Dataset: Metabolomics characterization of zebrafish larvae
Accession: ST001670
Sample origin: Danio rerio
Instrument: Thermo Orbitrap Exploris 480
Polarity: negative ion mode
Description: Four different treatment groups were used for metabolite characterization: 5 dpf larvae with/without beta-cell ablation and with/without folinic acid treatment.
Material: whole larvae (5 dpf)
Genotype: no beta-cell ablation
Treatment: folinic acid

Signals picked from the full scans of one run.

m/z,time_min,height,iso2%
297.244,2.64,6.9e4,-
218.013,2.64,6.7e4,-
171.139,2.64,6.4e4,-
303.018,2.64,6.2e4,-
156.895,2.64,5.9e4,-
178.815,2.65,3.4e5,-
114.936,2.65,3.0e5,-
385.065,2.65,2.6e5,-
176.817,2.65,2.3e5,-
269.746,2.65,2.0e5,-
180.813,2.65,1.3e5,-
265.750,2.65,1.0e5,-
126.031,2.66,2.2e5,-
170.057,2.66,2.2e5,-
206.034,2.66,9.6e4,-
245.139,2.66,8.3e4,-
89.024,2.67,4.5e5,-
454.329,2.67,3.4e5,-
375.112,2.67,2.6e5,-
200.002,2.67,2.4e5,-
315.694,2.67,2.1e5,-
287.198,2.67,2.0e5,-
251.981,2.67,1.8e5,-
229.108,2.67,1.6e5,-
231.992,2.67,1.2e5,-
427.176,2.67,1.1e5,-
252.091,2.67,1.1e5,-
345.155,2.67,9.9e4,-
225.113,2.67,8.6e4,-
336.128,2.67,8.1e4,-
217.058,2.67,7.8e4,-
187.061,2.67,7.7e4,-
404.092,2.67,6.8e4,-
214.060,2.67,5.8e4,-
232.958,2.67,5.7e4,-
268.930,2.68,6.6e5,97
222.017,2.68,6.5e5,-
859.532,2.68,5.9e5,-
313.696,2.68,5.4e5,-
171.848,2.68,5.1e5,-
311.698,2.68,5.1e5,-
225.008,2.68,4.6e5,-
747.519,2.68,4.2e5,-
787.652,2.68,3.6e5,-
315.181,2.68,3.4e5,-
786.649,2.68,3.1e5,-
98.172,2.68,2.9e5,-
226.761,2.68,2.3e5,-
225.017,2.68,2.2e5,-
333.192,2.68,2.0e5,-
309.700,2.68,1.9e5,-
249.983,2.68,1.8e5,-
348.148,2.68,1.6e5,-
871.531,2.68,1.6e5,-
258.938,2.68,1.5e5,-
427.097,2.68,1.5e5,-
260.936,2.68,1.4e5,-
429.095,2.68,1.3e5,-
290.197,2.68,1.2e5,-
431.229,2.68,1.2e5,-
145.087,2.68,1.1e5,-
535.198,2.68,1.1e5,-
296.962,2.68,1.0e5,-
304.213,2.68,7.4e4,-
176.850,2.68,6.5e4,-
403.234,2.68,5.9e4,-
220.767,2.69,4.5e5,-
330.194,2.69,4.2e5,-
159.103,2.69,3.3e5,-
327.274,2.69,2.5e5,-
393.007,2.69,2.3e5,-
196.998,2.69,2.2e5,-
391.285,2.69,1.9e5,-
278.107,2.69,1.9e5,-
92.726,2.69,1.9e5,-
325.083,2.69,1.8e5,-
303.681,2.69,1.6e5,-
290.143,2.69,1.6e5,-
384.185,2.69,1.5e5,-
179.844,2.69,1.3e5,-
280.122,2.69,1.2e5,-
181.842,2.69,1.1e5,-
409.117,2.69,1.1e5,-
822.526,2.69,9.6e4,-
239.033,2.69,9.1e4,-
305.679,2.69,8.9e4,-
92.838,2.69,8.9e4,-
270.117,2.69,7.6e4,-
447.260,2.69,7.3e4,-
384.102,2.69,7.0e4,-
401.161,2.70,4.9e5,-
336.149,2.70,3.1e5,-
167.028,2.70,2.6e5,-
301.683,2.70,1.4e5,-
331.186,2.70,9.8e4,-
342.059,2.70,7.2e4,-
157.087,2.72,3.7e5,-
216.981,2.72,3.1e5,-
226.021,2.72,1.8e5,-
519.260,2.72,1.4e5,-
411.114,2.72,1.0e5,-
298.960,2.72,9.6e4,-
172.106,2.72,7.7e4,-
210.008,2.72,6.6e4,-
297.585,2.72,5.9e4,-
258.782,2.73,4.4e5,-
173.118,2.73,4.0e5,-
266.933,2.73,3.9e5,-
397.114,2.73,3.8e5,-
264.935,2.73,3.7e5,-
260.780,2.73,2.9e5,-
256.784,2.73,2.8e5,-
507.202,2.73,2.2e5,-
187.134,2.73,2.2e5,-
167.035,2.73,1.8e5,-
301.166,2.73,1.6e5,-
300.939,2.73,1.5e5,-
298.941,2.73,1.5e5,-
334.133,2.73,1.5e5,-
322.133,2.73,1.4e5,-
292.094,2.73,1.1e5,-
328.213,2.73,9.1e4,-
238.018,2.73,8.4e4,-
242.099,2.73,8.1e4,-
285.134,2.73,6.6e4,-
174.086,2.73,5.9e4,-
183.502,2.74,5.6e5,-
184.001,2.74,4.5e5,-
140.986,2.74,3.8e5,-
392.084,2.74,2.9e5,-
519.202,2.74,2.8e5,-
310.097,2.74,2.6e5,-
387.145,2.74,2.5e5,-
92.727,2.74,1.8e5,-
196.536,2.74,1.8e5,-
368.011,2.74,1.7e5,-
201.041,2.74,1.2e5,-
269.140,2.74,1.0e5,-
243.124,2.74,1.0e5,-
299.187,2.74,9.4e4,-
405.249,2.74,7.9e4,-
214.029,2.74,7.6e4,-
167.020,2.74,7.3e4,-
138.050,2.74,7.0e4,-
331.176,2.74,6.5e4,-
189.077,2.75,2.4e5,-
313.050,2.75,2.2e5,-
117.092,2.75,1.9e5,-
112.015,2.75,1.3e5,-
347.208,2.75,1.1e5,-
283.244,2.75,1.1e5,-
200.031,2.75,1.0e5,-
331.140,2.75,7.5e4,-
247.003,2.76,2.3e5,-
165.019,2.76,1.9e5,-
186.067,2.76,1.7e5,-
211.134,2.76,1.6e5,-
216.012,2.76,1.6e5,-
255.124,2.76,1.4e5,-
287.150,2.76,1.3e5,-
172.528,2.76,1.3e5,-
188.002,2.76,1.3e5,-
285.171,2.76,1.0e5,-
340.143,2.76,9.1e4,-
215.092,2.76,8.1e4,-
216.263,2.76,7.8e4,-
155.108,2.76,7.2e4,-
389.218,2.76,6.8e4,-
473.275,2.76,6.2e4,-
271.744,2.76,6.0e4,-
265.110,2.77,3.4e5,-
183.103,2.77,3.1e5,-
311.071,2.77,2.8e5,-
286.969,2.77,2.6e5,-
537.213,2.77,2.0e5,-
275.150,2.77,1.6e5,-
192.034,2.77,1.3e5,-
127.004,2.77,1.2e5,-
379.252,2.77,1.2e5,-
897.548,2.77,1.1e5,-
531.227,2.77,8.8e4,-
197.082,2.77,8.8e4,-
273.134,2.77,8.6e4,-
288.128,2.77,8.3e4,-
232.065,2.77,7.3e4,-
419.229,2.77,7.1e4,-
283.280,2.77,6.8e4,-
101.024,2.78,4.4e5,-
204.067,2.78,4.4e5,-
267.748,2.78,3.4e5,-
130.931,2.78,2.7e5,-
224.060,2.78,2.5e5,-
250.075,2.78,1.8e5,-
329.270,2.78,1.7e5,-
364.122,2.78,1.5e5,-
241.108,2.78,1.5e5,-
170.082,2.78,1.4e5,-
550.279,2.78,1.3e5,-
143.483,2.78,1.3e5,-
310.133,2.78,1.2e5,-
316.991,2.78,1.0e5,-
143.979,2.78,9.8e4,-
303.138,2.78,7.7e4,-
178.027,2.78,6.8e4,-
332.117,2.78,6.7e4,-
227.073,2.78,6.7e4,-
146.908,2.78,6.5e4,-
193.051,2.79,5.6e5,-
475.066,2.79,3.7e5,-
294.062,2.79,3.1e5,-
265.978,2.79,2.3e5,-
116.934,2.79,1.7e5,-
153.086,2.79,1.0e5,-
477.249,2.79,8.7e4,-
216.830,2.79,7.7e4,-
156.042,2.79,7.4e4,-
431.171,2.79,6.4e4,-
186.052,2.81,6.5e5,-
571.117,2.81,2.5e5,-
267.976,2.81,2.3e5,-
300.156,2.81,2.0e5,-
222.029,2.81,1.9e5,-
220.055,2.81,1.5e5,-
168.041,2.81,1.4e5,-
165.056,2.81,1.2e5,-
472.114,2.81,1.1e5,-
245.096,2.81,1.1e5,-
257.102,2.81,1.0e5,-
391.198,2.81,1.0e5,-
226.145,2.81,8.7e4,-
339.145,2.81,8.7e4,-
271.155,2.81,8.6e4,-
313.636,2.81,8.5e4,-
384.980,2.81,7.7e4,-
79.956,2.81,7.5e4,-
224.026,2.81,7.4e4,-
216.088,2.81,6.7e4,-
71.265,2.81,5.9e4,-
165.023,2.81,5.7e4,-
238.076,2.82,6.1e5,-
264.091,2.82,5.9e5,-
399.145,2.82,4.7e5,-
378.168,2.82,4.2e5,-
251.059,2.82,4.1e5,-
265.075,2.82,4.0e5,-
246.073,2.82,2.4e5,-
378.069,2.82,2.3e5,-
266.107,2.82,2.0e5,-
241.073,2.82,2.0e5,-
233.030,2.82,1.9e5,-
280.119,2.82,1.7e5,-
297.057,2.82,1.7e5,-
413.182,2.82,1.6e5,-
248.060,2.82,1.4e5,-
236.093,2.82,1.4e5,-
200.056,2.82,1.2e5,-
259.099,2.82,1.2e5,-
591.353,2.82,1.2e5,-
405.213,2.82,1.2e5,-
207.103,2.82,1.2e5,-
237.088,2.82,1.1e5,-
189.528,2.82,1.1e5,-
226.065,2.82,9.1e4,-
143.071,2.82,9.0e4,-
577.151,2.82,8.2e4,-
221.800,2.82,7.4e4,-
112.999,2.82,6.7e4,-
89.941,2.82,6.6e4,-
110.000,2.82,6.0e4,-
391.234,2.82,5.9e4,-
461.276,2.82,5.8e4,-
309.280,2.83,6.3e5,-
255.078,2.83,5.5e5,-
123.902,2.83,4.2e5,-
319.140,2.83,3.4e5,-
343.149,2.83,3.3e5,-
114.936,2.83,2.8e5,-
217.108,2.83,2.4e5,-
192.067,2.83,1.8e5,-
225.077,2.83,1.2e5,-
471.071,2.83,1.1e5,-
286.204,2.83,9.8e4,-
191.020,2.83,9.5e4,-
489.082,2.83,9.3e4,-
375.202,2.83,8.9e4,-
431.229,2.83,8.8e4,-
390.138,2.83,8.1e4,-
304.660,2.83,8.1e4,-
377.218,2.83,7.9e4,-
445.244,2.83,7.4e4,-
291.145,2.83,6.8e4,-
213.077,2.83,5.7e4,-
193.035,2.84,5.4e5,-
297.088,2.84,3.3e5,-
228.084,2.84,3.3e5,-
271.040,2.84,2.7e5,-
286.003,2.84,2.6e5,-
322.123,2.84,2.3e5,-
444.123,2.84,2.2e5,-
214.833,2.84,2.2e5,-
296.096,2.84,2.0e5,-
212.835,2.84,1.9e5,-
342.141,2.84,1.9e5,-
773.534,2.84,1.4e5,-
132.929,2.84,1.2e5,-
578.134,2.84,1.2e5,-
200.104,2.84,1.2e5,-
447.260,2.84,1.2e5,-
593.369,2.84,1.1e5,-
245.103,2.84,1.0e5,-
203.869,2.84,8.9e4,-
215.129,2.84,8.0e4,-
898.552,2.84,6.9e4,-
175.025,2.84,6.8e4,-
97.030,2.85,4.8e5,-
113.024,2.85,3.4e5,-
282.081,2.85,3.1e5,-
358.670,2.85,2.5e5,-
761.516,2.85,2.0e5,-
125.900,2.85,2.0e5,-
589.338,2.85,1.4e5,-
230.013,2.85,1.3e5,-
300.628,2.85,1.1e5,-
457.175,2.85,1.0e5,-
201.113,2.85,8.9e4,-
529.786,2.86,4.6e5,-
301.636,2.86,2.7e5,-
157.051,2.86,2.4e5,-
103.004,2.86,2.1e5,-
319.176,2.86,2.0e5,-
529.285,2.86,2.0e5,-
75.009,2.86,1.9e5,-
267.056,2.86,1.8e5,-
220.065,2.86,1.6e5,-
187.098,2.86,1.2e5,-
417.213,2.86,1.2e5,-
223.798,2.86,1.1e5,-
329.081,2.86,1.1e5,-
239.093,2.86,9.1e4,-
810.525,2.86,9.0e4,-
595.384,2.86,9.0e4,-
535.197,2.86,8.3e4,-
274.112,2.86,7.6e4,-
98.396,2.86,7.2e4,-
180.062,2.86,6.1e4,-
276.074,2.87,5.9e5,-
308.117,2.87,5.8e5,-
489.180,2.87,5.6e5,-
85.030,2.87,5.5e5,-
514.284,2.87,5.4e5,-
206.082,2.87,4.3e5,-
211.098,2.87,3.4e5,-
266.015,2.87,2.8e5,-
327.233,2.87,2.8e5,-
578.346,2.87,2.6e5,-
160.025,2.87,2.4e5,-
487.082,2.87,2.3e5,-
283.636,2.87,2.2e5,-
375.142,2.87,2.2e5,-
171.066,2.87,1.9e5,-
290.644,2.87,1.9e5,-
204.104,2.87,1.9e5,-
261.134,2.87,1.8e5,-
306.055,2.87,1.6e5,-
554.288,2.87,1.6e5,-
177.040,2.87,1.5e5,-
403.197,2.87,1.5e5,-
397.114,2.87,1.4e5,-
202.108,2.87,1.4e5,-
252.092,2.87,1.3e5,-
344.156,2.87,1.3e5,-
299.621,2.87,1.3e5,-
333.174,2.87,1.3e5,-
307.031,2.87,1.2e5,-
526.257,2.87,1.2e5,-
559.316,2.87,1.1e5,-
543.245,2.87,1.1e5,-
403.140,2.87,1.0e5,-
538.313,2.87,9.0e4,-
232.028,2.87,8.7e4,-
279.233,2.87,8.7e4,-
441.213,2.87,8.2e4,-
433.244,2.87,8.0e4,-
744.565,2.87,8.0e4,-
480.273,2.87,7.3e4,-
417.155,2.87,6.4e4,-
586.314,2.88,5.2e5,16
571.289,2.88,4.7e5,-
600.328,2.88,4.6e5,-
563.347,2.88,4.3e5,-
597.304,2.88,4.3e5,-
493.244,2.88,4.3e5,-
595.289,2.88,3.9e5,-
564.328,2.88,3.7e5,-
632.347,2.88,3.6e5,-
356.098,2.88,3.5e5,-
475.164,2.88,3.4e5,-
540.331,2.88,3.2e5,-
446.139,2.88,2.8e5,-
535.315,2.88,2.3e5,-
